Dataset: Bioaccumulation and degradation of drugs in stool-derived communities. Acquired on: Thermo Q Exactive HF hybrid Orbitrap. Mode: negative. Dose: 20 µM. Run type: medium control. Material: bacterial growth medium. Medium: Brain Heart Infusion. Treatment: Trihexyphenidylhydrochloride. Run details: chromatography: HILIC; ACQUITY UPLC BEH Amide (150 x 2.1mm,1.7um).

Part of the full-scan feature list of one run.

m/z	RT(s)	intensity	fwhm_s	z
226.109	55	2.1e5	2	-
444.199	55	2.0e5	3	-
453.272	55	1.8e5	4	-
199.080	55	1.8e5	2	-
319.113	55	1.7e5	5	-
124.027	55	1.7e5	3	-
229.083	55	1.3e5	2	-
331.115	56	1.2e6	3	-
409.246	56	1.1e6	17	1
247.099	56	6.7e5	5	-
159.029	56	6.2e5	8	-
140.035	56	5.5e5	5	-
79.956	56	4.5e5	8	-
273.093	56	4.4e5	3	-
198.023	56	4.4e5	5	-
114.055	56	4.3e5	4	-
274.120	56	4.3e5	10	-
127.000	56	3.6e5	6	-
213.124	56	3.2e5	6	-
596.331	56	3.2e5	3	-
264.037	56	3.1e5	3	-
181.017	56	2.5e5	4	-
72.992	56	2.5e5	3	-
223.109	56	2.5e5	5	-
279.018	56	2.3e5	5	-
260.060	56	2.3e5	4	-
181.061	56	2.2e5	5	-
288.073	56	2.1e5	2	-
205.017	56	1.8e5	2	-
570.315	56	1.7e5	3	-
170.045	56	1.6e5	2	-
269.006	56	1.3e5	3	-
245.984	56	6.9e5	4	-
385.071	56	5.8e5	3	-
189.040	56	4.5e5	5	-
269.034	56	2.7e5	3	-
201.088	56	2.4e5	3	-
155.034	56	2.2e5	6	-
253.093	56	2.0e5	3	-
426.245	56	1.9e5	5	-
116.920	56	1.6e5	4	-
198.077	57	1.5e6	5	-
331.151	57	1.4e6	3	-
316.151	57	6.2e5	3	-
157.011	57	5.2e5	4	-
269.115	57	3.6e5	4	-
362.136	57	2.7e5	3	-
274.130	57	2.0e5	4	-
473.205	57	1.4e5	4	-
115.020	57	1.2e6	5	-
460.231	57	9.4e5	3	-
94.994	57	7.1e5	5	-
156.030	57	6.2e5	4	-
363.141	57	6.0e5	3	-
92.995	57	3.6e5	9	-
299.080	57	3.0e5	8	-
350.136	57	2.7e5	3	-
285.029	57	1.9e5	4	-
172.061	57	1.5e6	9	-
232.975	57	1.5e6	3	-
353.135	57	1.4e6	4	-
181.050	57	1.4e6	5	-
281.099	57	1.2e6	3	-
160.061	57	7.6e5	4	-
308.135	57	6.5e5	3	-
114.024	57	4.1e5	4	-
135.026	57	4.1e5	7	-
229.952	57	3.7e5	3	-
415.220	57	3.5e5	2	-
88.040	57	3.1e5	9	-
184.097	57	2.8e5	6	-
214.072	57	2.4e5	8	-
232.028	57	2.4e5	5	-
172.007	57	2.2e5	5	-
366.177	58	1.5e6	3	-
201.038	58	1.4e6	3	-
330.167	58	1.4e6	4	-
179.056	58	1.2e6	4	-
254.080	58	1.1e6	4	-
89.260	58	8.1e5	3	-
88.788	58	7.6e5	3	-
245.085	58	6.0e5	5	-
207.053	58	5.6e5	3	-
318.137	58	5.6e5	2	-
323.007	58	5.4e5	2	-
278.981	58	5.0e5	3	-
302.065	58	4.6e5	4	-
230.067	58	2.9e5	4	-
231.967	58	2.8e5	3	-
241.973	58	2.6e5	4	-
85.029	58	2.2e5	7	-
391.172	58	2.1e5	3	-
316.121	58	1.4e6	4	-
332.096	58	8.9e5	3	-
71.013	58	4.9e5	5	-
408.169	58	4.7e5	2	-
128.071	58	4.4e5	9	-
241.010	58	4.0e5	14	-
256.077	58	4.0e5	3	-
206.940	58	3.9e5	6	-
223.020	58	3.1e5	6	-
191.014	58	2.7e5	5	-
87.008	59	1.2e6	6	-
263.125	59	6.4e5	4	-
99.925	59	4.8e5	7	-
152.986	59	4.6e5	8	-
146.082	59	4.2e5	2	-
273.017	59	4.1e5	9	-
315.125	59	3.6e5	3	-
182.118	59	3.4e5	8	-
217.012	59	3.0e5	4	-
258.008	59	2.4e5	8	-
395.149	59	2.2e5	5	-
118.465	59	2.0e5	3	-
103.003	59	1.8e5	7	-
290.034	59	7.4e5	4	-
229.033	59	6.9e5	4	-
321.167	59	3.9e5	4	-
260.970	59	1.0e6	5	-
354.204	60	1.3e6	16	1
392.204	60	7.2e5	5	-
259.001	60	2.6e5	8	-
98.024	60	8.9e5	5	-
220.065	60	7.7e5	10	-
176.997	60	4.8e5	11	-
345.094	60	3.8e5	5	-
231.012	61	7.8e5	8	-
130.992	61	3.6e5	5	-
260.023	61	3.4e5	5	-
258.031	61	3.2e5	5	-
206.915	61	2.8e5	6	-
295.110	61	2.7e5	5	-
194.988	61	2.3e5	5	-
165.022	61	6.7e5	13	-
410.249	61	2.9e5	7	-
347.194	62	6.5e5	4	-
226.995	62	3.0e5	10	-
345.039	62	2.7e5	3	-
271.021	62	1.8e5	3	-
235.046	62	7.7e5	5	-
341.088	62	6.7e5	3	-
350.139	62	3.1e5	4	-
528.305	62	2.9e5	4	-
287.957	62	2.8e5	3	-
273.002	62	5.6e5	4	-
472.230	62	5.4e5	5	-
390.180	62	4.9e5	11	-
446.214	62	4.2e5	4	-
449.204	62	4.1e5	4	-
502.289	62	3.8e5	3	-
287.086	62	3.5e5	7	-
122.975	62	3.1e5	9	-
276.054	62	3.1e5	3	-
313.102	62	2.8e5	3	-
305.023	62	2.2e5	6	-
323.014	62	2.0e5	7	-
100.003	62	2.0e5	5	-
116.663	63	8.9e5	6	-
74.032	63	7.4e5	5	-
135.970	63	6.7e5	16	-
209.069	63	6.5e5	3	-
257.947	63	5.7e5	9	-
271.963	63	5.1e5	5	-
73.017	63	4.5e5	4	-
273.073	63	4.2e5	6	-
236.088	63	3.7e5	5	-
209.004	63	3.4e5	12	-
227.067	63	3.1e5	3	-
232.028	63	3.1e5	4	-
165.019	63	2.9e5	7	-
128.996	63	2.9e5	7	-
263.044	63	2.4e5	3	-
73.040	63	4.3e5	6	-
233.154	63	2.9e5	17	-
179.997	63	2.7e5	7	-
458.215	63	2.6e5	4	-
96.959	63	2.2e5	4	-
231.068	64	2.9e5	2	-
104.939	64	1.4e5	2	-
152.035	64	4.8e5	7	-
269.115	64	2.7e5	5	-
189.040	64	2.1e5	8	-
399.189	65	9.4e5	4	-
501.200	65	4.1e5	3	-
365.097	65	3.4e5	4	-
433.176	65	3.0e5	5	-
193.995	65	2.7e5	7	-
388.188	65	2.0e5	3	-
343.151	65	1.4e6	8	-
425.241	65	1.3e6	10	1
128.931	65	7.0e5	8	-
181.098	65	5.9e5	5	-
215.103	65	5.8e5	9	-
470.172	65	4.8e5	4	-
473.166	65	2.9e5	3	-
315.120	65	2.8e5	4	-
261.065	65	2.4e5	4	-
204.981	65	1.4e5	7	-
244.076	66	1.2e6	7	-
226.072	66	1.1e6	7	-
